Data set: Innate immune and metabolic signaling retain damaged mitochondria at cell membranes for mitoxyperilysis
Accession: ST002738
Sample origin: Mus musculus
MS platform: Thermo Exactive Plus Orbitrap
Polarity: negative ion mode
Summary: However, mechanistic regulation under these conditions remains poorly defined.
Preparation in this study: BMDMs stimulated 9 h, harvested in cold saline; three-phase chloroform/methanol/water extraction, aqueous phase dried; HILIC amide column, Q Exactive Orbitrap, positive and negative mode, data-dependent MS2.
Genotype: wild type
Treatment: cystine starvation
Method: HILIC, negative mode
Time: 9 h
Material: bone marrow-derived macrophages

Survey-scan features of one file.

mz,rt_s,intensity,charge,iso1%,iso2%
782.5011,641,8.0e4,1,45,-
300.0674,641,7.5e4,-,-,-
298.0698,641,7.5e4,-,-,-
821.6341,641,6.0e4,1,50,-
227.2016,641,5.9e4,-,-,-
227.0131,641,4.2e4,-,-,-
245.1392,641,3.2e4,-,-,-
249.0628,643,6.5e5,1,10,-
293.1142,643,6.2e5,1,12,-
812.5482,643,5.7e5,1,45,20
514.3065,643,5.7e5,-,-,-
578.3023,643,2.1e5,-,-,-
784.5171,643,2.0e5,1,50,-
843.5442,643,1.3e5,1,50,-
74.0244,643,8.5e4,-,-,-
228.0432,643,7.8e4,-,-,-
276.0045,643,5.0e4,-,-,-
897.5542,643,4.5e4,-,-,-
245.0929,643,4.3e4,-,-,-
502.1782,643,4.2e4,-,-,-
466.2019,643,3.6e4,-,-,-
358.0874,643,3.3e4,-,-,-
135.0313,643,3.2e4,-,-,-
158.0823,646,4.5e5,1,7,-
871.5390,646,2.8e5,1,56,-
881.5227,646,2.0e5,1,50,-
599.3205,646,1.4e5,1,22,-
520.2568,646,1.3e5,-,-,-
138.8602,646,1.2e5,-,-,-
252.0876,646,5.8e4,-,-,-
329.0909,646,4.4e4,-,-,-
800.5481,646,4.2e4,-,-,-
242.1033,646,4.1e4,-,-,-
61.0176,648,8.2e5,-,-,-
761.5851,648,7.5e5,1,47,13
136.8631,648,6.5e5,-,-,-
758.5016,648,4.0e5,1,43,-
450.2989,648,3.2e5,-,-,-
687.5441,648,2.7e5,1,49,-
597.3047,648,2.5e5,-,-,-
